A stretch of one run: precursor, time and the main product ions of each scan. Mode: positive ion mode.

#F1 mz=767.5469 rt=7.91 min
146.9816 19
184.0725 100
185.0743 7
575.5051 4
597.4827 8
695.4591 8
696.4622 5
721.4710 11
722.4813 7
754.5293 16
755.5352 11
758.5727 8

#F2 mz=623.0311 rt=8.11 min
184.0696 10
204.9713 6
248.9756 5
269.9330 6
287.9284 5
289.9402 8
290.9250 9
291.9396 6
293.2122 4
310.0030 5
310.9956 8
311.9487 5
331.9561 14
333.9200 4
333.9496 5
351.9508 10
353.9537 10
393.9662 17
395.9756 4
413.9788 18
415.9655 11
455.9895 12
457.9803 5
475.9839 30
477.9041 4
477.9884 45
478.9603 6
478.9881 6
493.9907 6
520.0001 6
539.9012 5
540.0042 100
541.0152 11
558.0228 43
559.0019 5
623.0350 90

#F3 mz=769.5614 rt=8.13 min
146.9815 15
184.0733 100
185.0750 5
597.4825 7
695.4613 4
721.4734 11
722.4857 5
754.5381 8
755.5357 6
758.5718 13
759.5720 6

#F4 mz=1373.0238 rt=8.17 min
184.0750 5
721.4785 10
722.4829 5
754.5405 4
780.5500 100
781.5528 47
782.5540 13

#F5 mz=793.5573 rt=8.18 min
146.9806 32
184.0726 100
185.0776 9
575.5178 5
597.4811 14
598.4866 9
613.5120 5
623.4987 10
624.4931 5
625.5012 5
721.4731 14
722.4727 10
737.4709 9
747.4816 10
748.4852 6
749.5248 6
758.5650 4
780.5532 46
781.5538 22
782.5581 7
791.5977 4

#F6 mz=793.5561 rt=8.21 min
146.9812 51
184.0714 100
185.0784 8
186.0790 5
575.4906 5
597.4848 19
598.4839 15
601.5244 4
613.4939 7
623.4959 15
624.5064 9
721.4742 22
722.4802 9
737.4319 4
737.5054 10
747.4827 15
748.4948 12
749.4991 11
758.5579 6
780.4005 5
780.5455 56
781.4976 11
781.5559 28
782.5437 10
785.5651 4
789.5938 4

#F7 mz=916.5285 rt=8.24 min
146.9819 72
184.0725 66
239.2426 6
281.2182 6
448.2874 6
466.2376 5
575.4333 10
575.5027 8
576.5208 9
597.4807 47
598.4125 7
598.4888 12
599.4624 7
599.4988 6
652.5057 5
721.4701 62
722.4304 13
722.4769 14
723.4787 8
780.3167 7
780.5530 100
781.5613 44
782.5082 9
782.5758 14
848.2956 5
849.5527 6

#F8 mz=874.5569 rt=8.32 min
146.9809 88
184.0733 69
185.0726 6
601.5142 18
602.5216 13
604.5076 5
623.3829 5
623.4986 52
624.3719 4
624.4925 16
625.5164 16
747.3894 7
747.4935 57
748.4970 21
749.5115 14
750.5092 8
780.5536 5
806.5724 100
807.4626 7
807.5677 37
808.5674 28
809.5876 11

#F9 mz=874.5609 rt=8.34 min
135.1171 4
146.9383 6
146.9831 87
164.9986 9
184.0739 42
219.0694 4
265.2438 7
465.2433 9
518.2687 4
524.3083 7
595.3434 6
597.4902 6
601.5200 29
602.5078 16
603.5057 5
623.3860 6
623.5015 64
624.5003 26
625.5176 19
626.4810 5
626.5266 8
747.3701 9
747.4920 67
748.4959 20
749.3251 6
749.4971 19
781.5582 7
806.3673 4
806.5681 100
807.4686 6
807.5699 45
808.4097 4
808.5582 29
808.5909 36
809.5751 7
872.6611 6

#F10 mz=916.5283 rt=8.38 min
146.9817 52
184.0725 66
226.9477 5
259.1657 7
324.9996 5
465.2503 4
502.3383 4
575.4998 15
576.4887 6
597.4908 32
598.4499 13
598.4944 15
599.5044 8
721.3235 6
721.4864 54
722.4805 20
723.3569 5
724.4816 5
780.4414 10
780.5496 100
781.5669 45
782.5543 30
792.6194 5
806.5703 11

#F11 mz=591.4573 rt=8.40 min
173.1333 5
184.0554 6
184.0752 4
195.1000 8
209.1092 4
235.1043 6
235.1322 9
236.1325 9
268.3041 6
283.1957 4
306.1725 7
306.2122 6
308.2885 4
313.1800 5
335.1478 8
335.2161 74
336.2146 25
446.7378 4
505.3271 4
518.5578 5
574.5124 6
574.6364 10
575.6378 5
588.4999 4
589.3923 6
589.4488 5
591.4521 100

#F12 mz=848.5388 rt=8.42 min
121.1027 5
146.9806 91
184.0754 21
575.5002 36
576.5006 12
597.3698 6
597.4833 58
598.4844 20
599.4985 7
721.3669 5
721.4811 52
722.4805 30
723.4733 7
723.5098 6
780.3849 5
780.4342 12
780.5500 100
781.5513 44
782.5272 11
782.5688 14

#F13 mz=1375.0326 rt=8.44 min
184.0722 6
721.4753 12
780.5492 100
781.5528 48
782.5595 10
784.5835 4
806.5616 27
807.5654 13
808.5825 10

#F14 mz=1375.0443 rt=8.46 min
184.0714 9
721.4731 8
722.4778 5
780.5509 100
781.5513 43
782.5448 11
784.5693 4
806.5652 26
807.5654 14
808.5820 9

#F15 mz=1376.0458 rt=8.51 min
184.0726 9
721.4833 10
747.4999 5
780.5529 100
781.5539 44
782.5533 17
784.5732 6
806.5688 64
807.5743 25
808.5025 6
808.5854 20
809.5820 8

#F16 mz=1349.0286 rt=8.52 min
184.0727 19
721.4778 9
754.5405 15
755.5311 7
758.5665 13
768.5562 4
780.5486 100
781.5558 34
782.5624 15
784.5934 4
806.5775 7
807.5737 6
808.5801 5

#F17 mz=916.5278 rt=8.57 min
146.9773 47
184.0750 60
185.0778 8
200.9539 10
226.9483 5
277.1933 4
370.8177 5
465.2040 5
575.5103 15
576.4916 14
577.5080 5
597.3743 7
597.4861 33
598.2673 5
598.4009 4
598.4891 23
599.4933 5
623.2947 5
721.4843 51
722.4893 19
723.4742 10
747.4730 8
750.5187 5
767.4986 4
768.5735 6
780.3342 9
780.5433 100
781.4234 6
781.4796 8
781.5547 37
782.5161 6
782.5721 17
783.5761 5
808.5311 5
851.6159 4
851.6774 6

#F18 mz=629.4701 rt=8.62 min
158.9643 8
195.0855 17
195.1053 13
195.9033 5
219.2131 5
235.1321 6
249.1480 49
303.1918 6
303.2291 10
316.1319 5
349.2305 100
350.2318 22
351.2328 7
357.2000 9
626.6011 5
629.4666 42

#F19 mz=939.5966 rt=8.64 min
146.9808 10
164.9905 3
184.0752 18
185.0610 3
226.9404 3
301.1822 2
504.3152 2
585.4705 4
597.4802 2
601.5323 3
602.5084 2
611.4945 2
623.4435 5
623.4889 7
624.5272 4
639.4979 3
709.3417 2
721.4724 2
747.5061 8
748.5009 6
749.5010 3
755.5779 2
756.5823 3
780.5580 3
781.5640 2
782.5283 3
796.5368 2
806.5654 25
807.5693 7
808.5948 4
878.5570 2
879.5450 3
880.5883 3
881.6159 3
937.6311 4
939.6000 100

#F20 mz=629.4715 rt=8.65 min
124.1137 4
173.1191 7
184.0695 7
194.0721 4
195.0995 97
223.0530 5
249.1471 14
285.2155 5
303.1934 4
347.2236 4
348.2608 8
349.1534 6
349.2310 100
350.2395 30
351.2529 5
544.5014 4
627.5009 5
629.4781 55

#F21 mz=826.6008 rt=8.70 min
146.9805 42
147.9916 5
184.0721 100
305.9774 5
542.1469 6
542.1876 15
542.2481 59
543.2582 22
544.1957 5
544.2632 7
545.2762 6
572.4647 6
585.4975 6
622.4550 6
623.5085 5
624.5056 6
639.4915 9
640.4999 6
641.5129 26
642.5150 10
643.4839 32
643.5289 60
644.5103 15
644.5421 21
645.5414 7
765.4387 7
765.4921 12
766.5057 5
767.3385 6
767.4273 8
767.5118 45
768.5154 31
769.5419 15
780.5511 6
806.5811 6
824.5130 48

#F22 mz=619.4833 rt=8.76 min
146.0004 8
195.1024 7
235.1053 10
235.1260 9
236.1317 15
247.9218 10
274.9295 8
287.9522 11
289.9383 10
290.9203 7
291.9158 8
311.3008 8
312.3305 8
317.2072 7
331.9543 15
335.2141 100
336.2249 22
338.3504 9
339.1945 9
341.2105 12
351.9555 8
373.9428 7
393.9727 16
413.9691 17
415.9767 13
435.9619 7
455.9960 10
457.9804 12
476.0059 16
477.9845 32
539.9259 9
540.0028 96
541.0115 9
558.0212 48
617.4073 12
617.4839 31

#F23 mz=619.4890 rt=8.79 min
186.9587 7
195.0965 18
200.9542 7
209.0952 7
235.1278 9
247.9364 7
269.9340 7
285.2966 6
289.9441 9
317.1927 16
331.9354 8
333.9395 9
335.2168 75
336.2227 17
339.1759 18
341.2147 12
353.9545 15
373.9557 9
393.9731 24
396.9502 6
413.9843 23
415.9739 24
455.9858 24
458.0037 10
475.9227 7
475.9929 20
477.9886 48
539.8831 7
540.0031 82
557.9373 7
558.0154 31
616.4376 7
617.3980 6
617.4715 9
617.5239 6
619.4869 100

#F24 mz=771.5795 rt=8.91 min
146.9821 10
184.0733 100
185.0737 5
723.4967 8
760.5867 12
761.5905 4

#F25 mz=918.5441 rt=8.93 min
146.9811 51
184.0748 4
577.5182 15
578.5143 6
599.5013 30
600.5052 10
723.3282 4
723.4945 41
724.5012 19
725.4923 6
780.5400 5
782.5707 100
783.4713 7
783.5745 43
784.5676 9

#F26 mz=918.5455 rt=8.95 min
146.9818 51
184.0739 11
577.5102 12
578.5237 8
599.5014 41
600.5075 16
601.4949 4
723.4981 47
724.5071 16
725.4995 6
780.5472 5
782.5704 100
783.5740 45
784.5768 17

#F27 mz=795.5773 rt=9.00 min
146.9505 7
146.9816 100
147.9892 5
164.9904 8
184.0731 39
265.2543 4
467.2478 6
577.5161 9
578.5317 5
589.4846 8
589.5289 9
590.5364 4
599.5034 22
600.4873 7
611.4974 17
612.4976 9
613.5146 7
625.5202 10
626.5438 5
627.5338 6
723.4854 14
724.4828 10
735.4821 16
749.5074 6
751.5196 7
782.5109 6
782.5685 22
783.5762 5
795.5779 9

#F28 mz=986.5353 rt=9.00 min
146.9818 30
184.0788 11
577.5314 6
599.4963 22
600.5020 11
723.5017 27
724.4960 12
725.5030 5
780.5618 7
782.4534 12
782.5690 100
783.4844 8
783.5654 45
784.5651 14

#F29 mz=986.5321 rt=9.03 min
599.4980 5
723.4574 4
723.4989 7
724.4803 4
782.5703 100
783.4584 6
783.5718 48
784.5800 11
850.5541 26
851.5596 11

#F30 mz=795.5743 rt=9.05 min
146.9819 100
164.9951 9
184.0714 49
185.0795 4
577.5085 15
589.5156 7
599.4915 19
600.5095 14
601.5204 6
603.5294 5
605.5578 6
611.4931 17
612.4497 5
612.5054 10
613.5145 5
623.4908 4
625.5062 11
626.5176 8
627.4806 5
627.5216 7
628.5457 5
723.4980 32
724.3785 5
724.4930 18
735.4921 34
736.4985 16
737.4796 6
737.5123 6
749.5144 17
750.5135 9
751.5327 17
752.5325 6
782.5688 69
783.5730 40
784.5588 11
795.5799 21

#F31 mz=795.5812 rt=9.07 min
146.9817 100
162.9608 5
164.9867 7
184.0734 44
413.2594 13
467.2267 5
577.4755 8
577.5217 9
589.5181 6
599.4970 22
600.4767 10
600.5189 11
605.5619 6
611.4971 11
612.4967 10
625.5206 18
627.5231 14
628.5483 8
723.3890 5
723.4895 34
724.4876 13
725.5053 6
735.4942 17
736.5017 8
737.5099 8
739.4581 5
747.5137 6
749.5090 25
750.5150 8
751.5350 11
752.5052 8
782.5643 75
783.4457 6
783.5679 35
784.5699 16
795.5778 24

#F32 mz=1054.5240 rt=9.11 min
723.4917 8
780.5090 7
782.3311 5
782.5670 100
783.5763 54
784.5240 5
784.5870 14
785.6004 6
808.5451 4
850.5465 15
851.5558 10
919.5442 5

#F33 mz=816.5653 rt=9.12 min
124.1254 5
146.9803 35
184.0746 100
185.0511 4
185.0742 5
578.5228 7
599.4936 19
599.5476 5
600.4897 8
610.5641 5
629.5285 6
723.4937 19
724.4688 9
724.5059 8
753.5245 10
756.5397 6
760.5621 10
780.5496 5
782.4280 10
782.5721 76
783.5064 10
783.5720 44
784.5349 7
784.6019 12
785.5195 8
812.6111 24
813.5309 5
813.5994 14
814.5654 5

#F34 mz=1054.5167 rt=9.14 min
146.9604 4
146.9823 32
599.4985 17
723.4929 33
724.5019 11
780.5480 7
781.5685 6
782.4180 13
782.5638 100
783.5707 63
784.5745 20
785.5735 6
810.6079 4
850.5660 5
851.5703 5

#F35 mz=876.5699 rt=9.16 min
146.9513 6
146.9811 100
164.9995 11
184.0729 34
239.2399 8
603.5116 8
603.5479 10
604.5557 8
605.5447 15
606.5443 8
625.4297 11
625.5132 37
626.5043 18
627.5231 16
628.5239 20
747.4977 12
748.4980 10
749.3966 8
749.4987 29
750.4201 9
750.5283 9
751.5256 29
782.4891 7
782.5249 7
782.5698 8
783.5913 9
806.5547 9
806.6052 8
807.5764 10
808.4868 17
808.5857 68
809.5741 31
810.4846 14
810.5953 65
811.5415 9
811.6078 17

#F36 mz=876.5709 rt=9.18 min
146.9817 100
164.9946 5
184.0786 12
303.9929 5
599.4916 7
600.5021 6
601.5030 5
603.5374 14
605.5497 10
606.5527 4
623.5060 5
625.4053 5
625.5194 35
626.5200 12
627.5330 14
628.5298 8
723.4740 4
724.5138 4
747.4869 5
749.4530 8
749.5106 32
750.5166 12
751.5190 17
752.5275 8
768.5421 5
782.5528 13
783.5574 9
806.5484 4
807.5911 4
808.5866 50
809.5594 16
809.5939 17
810.6010 42
811.5317 6
811.5891 10

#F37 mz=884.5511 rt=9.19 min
146.9769 13
305.9312 6
305.9836 42
306.9783 8
379.1450 6
599.4941 11
723.4989 25
724.4850 21
725.5092 6
782.3326 6
782.5511 97
782.5708 100
783.4464 6
783.5713 78
784.4800 7
784.5191 9
784.5795 26
813.6200 6
850.5463 20
851.5296 5
882.4888 15
882.6707 6

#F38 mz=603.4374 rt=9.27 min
323.1385 13
323.1918 100
324.1617 5
324.1991 18
325.2087 96
326.2164 15
601.4207 5
601.4769 7
601.5146 6
603.4405 6

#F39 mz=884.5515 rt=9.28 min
146.9659 5
184.0579 9
305.9813 9
306.9814 6
368.2748 4
526.3355 5
599.4677 6
723.4858 18
724.5002 7
782.4351 8
782.5606 100
783.4756 9
783.5746 44
784.5732 12
850.5717 10
851.5620 8
882.4412 6
882.4885 8
884.5644 4

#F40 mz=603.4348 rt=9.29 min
317.1406 5
319.2157 6
323.1941 100
324.1955 18
325.2049 63
326.2039 10
601.5225 7
603.4426 7

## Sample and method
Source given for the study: animalia
Instrument: maXis
Preparation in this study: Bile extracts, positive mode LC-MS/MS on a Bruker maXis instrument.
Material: bile
Method: positive mode LC-MS/MS, maXis
Dataset: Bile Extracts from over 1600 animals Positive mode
